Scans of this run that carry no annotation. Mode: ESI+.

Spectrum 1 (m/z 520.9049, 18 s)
Product m/z,Abund (%)
60.9749,3
64.0418,4
142.9394,3
157.8248,3
198.9650,20
242.9550,100
257.1865,4
300.9388,51
350.0993,4

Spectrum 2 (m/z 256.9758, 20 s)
Product m/z,Abund (%)
56.9652,28
100.9911,6
109.0054,5
131.9787,7
158.9966,14
177.0073,84
182.9636,5
195.0179,67
200.9745,13
256.9751,100

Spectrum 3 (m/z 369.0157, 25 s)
Product m/z,Abund (%)
119.0019,8
163.0280,61
189.0437,31
207.0544,100
217.0394,19
217.1055,49
261.0654,56
325.0270,63
351.1102,7
369.0171,21

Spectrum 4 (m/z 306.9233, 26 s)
Product m/z,Abund (%)
90.9478,5
185.1369,5
198.9355,20
216.9474,30
306.9245,100

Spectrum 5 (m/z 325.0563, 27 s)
Product m/z,Abund (%)
87.0445,2
146.9974,2
173.0786,4
173.1635,2
217.0392,3
231.0842,100
232.0874,8
261.1300,13
307.0844,3
325.0565,15

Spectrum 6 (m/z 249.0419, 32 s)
Product m/z,Abund (%)
116.9634,26
134.9740,23
177.9924,16
179.0003,80
192.0083,13
196.0025,14
205.0161,85
222.0186,28
225.9620,33
249.0419,100

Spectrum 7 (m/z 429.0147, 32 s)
Product m/z,Abund (%)
116.9634,2
134.9742,1
160.9897,2
179.0002,13
205.0161,23
222.0190,1
248.0334,8
249.0421,100
250.0451,6
429.0152,6

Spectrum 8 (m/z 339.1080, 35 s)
Product m/z,Abund (%)
61.9857,3
217.1045,24
253.8800,4
259.1158,5
261.1318,19
322.1126,4
339.1095,100

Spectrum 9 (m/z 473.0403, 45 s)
Product m/z,Abund (%)
59.9511,5
176.9842,6
205.0164,12
249.0421,33
293.0679,100

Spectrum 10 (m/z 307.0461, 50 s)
Product m/z,Abund (%)
148.9895,10
179.0002,21
193.0165,18
205.0159,33
219.0315,25
222.0187,11
249.0423,100
250.0455,9
263.0587,9
307.0474,51

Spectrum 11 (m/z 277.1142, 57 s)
Product m/z,Abund (%)
163.0276,3
207.0556,3
217.1050,7
218.1083,19
219.1098,5
233.0698,3
251.0803,2
259.1153,78
260.1185,4
277.1165,100

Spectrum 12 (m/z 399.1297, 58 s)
Product m/z,Abund (%)
80.9004,2
101.0596,2
130.1119,2
257.0849,2
305.1569,100
306.1606,9
335.1683,14
399.1317,16

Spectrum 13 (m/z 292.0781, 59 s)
Product m/z,Abund (%)
56.9653,22
133.0174,63
151.0280,41
177.0436,100
195.0542,22
207.0544,18
221.0701,65
247.0855,30
249.0418,18
273.0943,20

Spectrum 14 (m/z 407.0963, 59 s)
Product m/z,Abund (%)
89.0599,12
110.0727,3
124.9998,6
287.1461,21
327.1370,4
360.2392,4
361.8941,3
407.0958,100

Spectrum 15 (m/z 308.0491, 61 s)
Product m/z,Abund (%)
116.9632,11
132.9583,9
148.9898,11
179.0003,18
193.0158,17
205.0161,20
219.0314,17
249.0421,100
250.0450,16
308.0511,16

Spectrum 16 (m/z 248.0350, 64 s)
Product m/z,Abund (%)
56.9652,7
84.9599,4
134.9742,3
179.0004,12
191.0013,100
192.0063,4
192.9112,8
205.0156,7
241.9803,4
248.0350,19

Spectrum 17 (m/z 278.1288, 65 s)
Product m/z,Abund (%)
191.0012,2
259.1154,100
260.1187,27
261.1210,2
278.1294,19

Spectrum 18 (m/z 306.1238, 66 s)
Product m/z,Abund (%)
133.0170,4
177.0436,20
195.0537,3
229.0683,7
235.0848,4
251.0811,3
273.0945,100
273.1240,4
274.0973,24
306.1237,19

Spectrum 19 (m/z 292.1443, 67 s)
Product m/z,Abund (%)
259.1154,100
260.1187,24
261.1199,2
273.0939,3
274.0988,1
292.1448,16

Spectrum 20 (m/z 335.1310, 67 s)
Product m/z,Abund (%)
52.0175,2
53.9889,2
70.9138,3
79.0680,2
84.0082,2
286.9937,3
295.3247,3
317.1206,100
318.1257,6
335.1314,39

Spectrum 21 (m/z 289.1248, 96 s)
Product m/z,Abund (%)
60.8969,2
90.9770,2
180.1254,2
185.0417,4
198.9362,2
201.0734,3
229.0504,3
231.0846,8
238.9119,2
289.1261,100

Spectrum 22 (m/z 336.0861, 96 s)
Product m/z,Abund (%)
205.0154,30
219.0316,13
222.0187,24
248.0345,53
249.0422,32
263.0573,98
293.0676,84
317.1213,73
318.1238,24
336.0877,100

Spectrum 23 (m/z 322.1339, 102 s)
Product m/z,Abund (%)
163.0279,14
189.0435,8
207.0541,19
233.0697,23
251.0800,11
277.0954,18
278.0995,4
303.1411,100
304.1448,28
322.1293,12

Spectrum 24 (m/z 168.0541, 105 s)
Product m/z,Abund (%)
104.0306,10
113.0359,9
117.0385,12
126.0438,51
138.0325,8
139.0516,100
146.0412,20
147.0377,9
148.0569,10
168.0544,53

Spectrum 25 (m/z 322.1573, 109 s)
Product m/z,Abund (%)
163.0284,2
207.0557,3
233.0703,3
251.0805,2
262.1349,2
263.1358,10
277.0956,4
303.1415,100
304.1449,31
305.1467,3

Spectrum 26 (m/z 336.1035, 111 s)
Product m/z,Abund (%)
163.0281,34
177.0438,43
207.0545,42
221.0704,30
233.0701,100
234.0739,22
251.0806,59
277.0949,30
317.1219,21
336.1065,61

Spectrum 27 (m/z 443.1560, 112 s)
Product m/z,Abund (%)
72.0252,1
81.0702,2
305.1588,2
349.1838,100
350.1877,8
379.1941,11
380.1967,2
439.9248,2
443.1616,12

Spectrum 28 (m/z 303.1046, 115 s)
Product m/z,Abund (%)
119.0469,4
201.0193,14
219.0304,1
259.0789,5
261.0406,2
303.1052,100

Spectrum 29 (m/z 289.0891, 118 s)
Product m/z,Abund (%)
53.9982,3
80.0989,4
82.8994,4
231.0851,14
263.7420,4
272.1899,4
289.0898,100

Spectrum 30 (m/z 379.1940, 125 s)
Product m/z,Abund (%)
293.0679,1
303.1428,2
361.1478,26
362.1529,2
379.1960,100

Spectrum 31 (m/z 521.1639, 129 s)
Product m/z,Abund (%)
89.0598,3
113.0600,9
239.0872,20
265.1015,5
327.1394,44
353.1568,6
417.2104,100
418.2125,12
439.1931,17
521.1648,94

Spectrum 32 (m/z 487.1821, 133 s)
Product m/z,Abund (%)
69.8861,1
135.9607,1
349.1832,2
349.9309,1
393.2103,100
394.2147,6
423.2211,15
487.1870,13

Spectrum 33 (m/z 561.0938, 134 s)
Product m/z,Abund (%)
179.0006,3
205.0160,10
248.0341,5
249.0418,13
292.0597,2
293.0674,15
337.0943,15
380.1179,1
381.1214,100
382.1229,9

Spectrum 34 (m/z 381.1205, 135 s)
Product m/z,Abund (%)
179.0004,15
205.0161,27
222.0189,7
248.0339,7
249.0422,37
292.0604,7
293.0681,27
307.0841,7
337.0947,32
381.1212,100

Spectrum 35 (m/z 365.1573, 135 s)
Product m/z,Abund (%)
163.0280,8
189.0437,7
207.0544,14
233.0701,17
251.0804,10
277.0960,14
306.1605,3
321.1223,11
347.1684,5
365.1540,100

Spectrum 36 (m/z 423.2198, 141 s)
Product m/z,Abund (%)
79.0545,2
102.0918,2
231.0834,2
337.0960,3
347.1679,3
405.1739,100
406.1782,11

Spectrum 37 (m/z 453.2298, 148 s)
Product m/z,Abund (%)
249.0421,2
293.0672,1
337.0941,1
395.0998,1
435.2204,70
436.2241,8
453.2309,100

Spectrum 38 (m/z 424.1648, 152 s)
Product m/z,Abund (%)
233.0686,2
321.1234,3
349.1821,3
365.1698,7
391.1942,100
392.1977,38
393.2050,6
405.1739,4
424.1697,12

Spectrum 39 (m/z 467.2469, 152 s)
Product m/z,Abund (%)
73.9969,3
83.0490,3
87.0443,3
109.8999,3
161.1331,3
275.1091,4
337.0908,4
449.1996,100
450.2035,16
467.2500,85

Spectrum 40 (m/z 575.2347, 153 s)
Product m/z,Abund (%)
79.0544,2
81.0338,2
83.0492,2
105.0699,2
435.2201,5
436.2299,1
481.2625,100
482.2652,13
511.2732,17
575.2348,14

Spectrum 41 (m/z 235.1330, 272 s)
Product m/z,Abund (%)
91.0544,40
105.0701,71
117.0701,46
119.0857,31
129.0701,43
131.0858,54
133.1014,79
142.0781,66
175.1121,100
235.1306,53

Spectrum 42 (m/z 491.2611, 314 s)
Product m/z,Abund (%)
89.0599,4
133.0859,2
207.0540,2
233.0705,3
251.0809,1
277.0954,4
321.1227,5
365.1491,24
485.3016,2
491.2621,100

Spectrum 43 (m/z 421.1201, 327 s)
Product m/z,Abund (%)
146.9966,6
215.1324,14
233.1428,23
259.1583,100
260.1620,6
277.1688,20
313.1686,25
329.1638,5
359.1205,28
377.1313,13

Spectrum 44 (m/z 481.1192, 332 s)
Product m/z,Abund (%)
179.0005,13
229.0887,6
275.1306,32
299.1295,6
301.1460,80
302.1490,7
319.1569,100
320.1605,7
371.1518,7
481.1205,15

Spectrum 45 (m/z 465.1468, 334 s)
Product m/z,Abund (%)
215.1323,17
233.1428,26
259.1584,37
277.1691,7
285.1738,20
303.1844,100
304.1877,7
357.1956,24
403.1471,36
421.1577,23

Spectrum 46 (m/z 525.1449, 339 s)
Product m/z,Abund (%)
116.9634,4
179.0004,10
205.0161,8
275.1305,10
301.1460,9
319.1569,11
344.1767,3
345.1729,100
346.1760,10
525.1461,5

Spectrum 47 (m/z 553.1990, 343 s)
Product m/z,Abund (%)
215.1323,22
233.1427,38
259.1582,50
303.1842,47
329.2002,28
347.2111,29
373.2274,100
391.2372,18
509.2099,49
553.1967,28

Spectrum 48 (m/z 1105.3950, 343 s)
Product m/z,Abund (%)
179.0005,4
205.0157,5
249.0419,7
275.1309,3
301.1457,3
319.1581,5
345.1728,17
389.1992,100
390.2027,12
569.1705,13

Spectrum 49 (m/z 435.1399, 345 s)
Product m/z,Abund (%)
91.0544,5
189.0365,5
367.0672,6
369.0837,7
389.1085,34
394.1130,9
407.1192,31
412.1246,100
413.1280,9
430.1353,21

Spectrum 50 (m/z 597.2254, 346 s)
Product m/z,Abund (%)
163.0280,25
207.0542,36
233.0700,41
251.0804,23
259.1583,32
303.1841,36
373.2265,41
417.2534,100
553.2365,31
597.2233,42

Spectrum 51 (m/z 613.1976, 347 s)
Product m/z,Abund (%)
171.1382,16
179.0004,6
205.0161,9
248.0340,5
249.0422,9
269.2109,7
345.1728,12
389.1994,18
433.2253,100
434.2284,11

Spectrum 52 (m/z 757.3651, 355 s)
Product m/z,Abund (%)
81.0701,3
89.0598,10
95.0858,3
133.0862,4
325.2746,8
577.3932,100
578.3947,13
659.3986,51
660.4011,8
677.4071,7

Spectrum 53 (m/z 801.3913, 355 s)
Product m/z,Abund (%)
89.0600,9
133.0861,3
305.1566,3
325.2727,5
349.1852,2
621.4198,100
622.4240,14
703.4255,49
704.4276,10
721.4353,8

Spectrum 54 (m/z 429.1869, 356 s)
Product m/z,Abund (%)
72.9375,9
113.9639,100
131.9744,46
199.1697,6
283.1720,21
301.1826,14
365.1448,7
383.1556,38
401.1663,22
406.1717,17

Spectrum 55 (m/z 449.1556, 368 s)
Product m/z,Abund (%)
189.0361,5
203.0518,6
381.0821,8
383.0977,16
403.1239,43
408.1281,8
421.1347,40
426.1400,100
427.1432,13
444.1506,23

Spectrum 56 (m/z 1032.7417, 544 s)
Product m/z,Abund (%)
57.0704,8
89.0598,5
95.0856,2
133.0865,3
171.1381,100
172.1414,4
199.1694,20
227.2008,20
255.2319,83
256.2352,4

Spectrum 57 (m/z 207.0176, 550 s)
Product m/z,Abund (%)
113.9639,5
114.9656,3
115.9642,100
116.9724,6
131.9740,2
133.9748,41
156.9907,4
165.1137,4
165.9911,7
184.0018,10

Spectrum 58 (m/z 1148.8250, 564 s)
Product m/z,Abund (%)
89.0601,3
171.1384,9
199.1694,19
227.2008,100
228.2044,9
255.2327,21
283.2644,3
472.5794,2
798.9139,2
808.2344,2

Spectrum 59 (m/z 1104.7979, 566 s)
Product m/z,Abund (%)
57.0704,3
71.0859,2
89.0598,3
95.0855,2
171.1382,5
199.1695,17
227.2009,100
228.2044,6
255.2322,18
283.2643,4

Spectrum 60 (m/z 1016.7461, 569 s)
Product m/z,Abund (%)
57.0704,3
89.0598,3
95.0857,2
171.1381,9
199.1694,17
227.2009,100
228.2042,6
255.2319,15
271.2273,2
283.2633,7

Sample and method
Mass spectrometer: Q Exactive
Sample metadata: run type: blank; method: C18 RP-UHPLC Q Exactive positive
Title: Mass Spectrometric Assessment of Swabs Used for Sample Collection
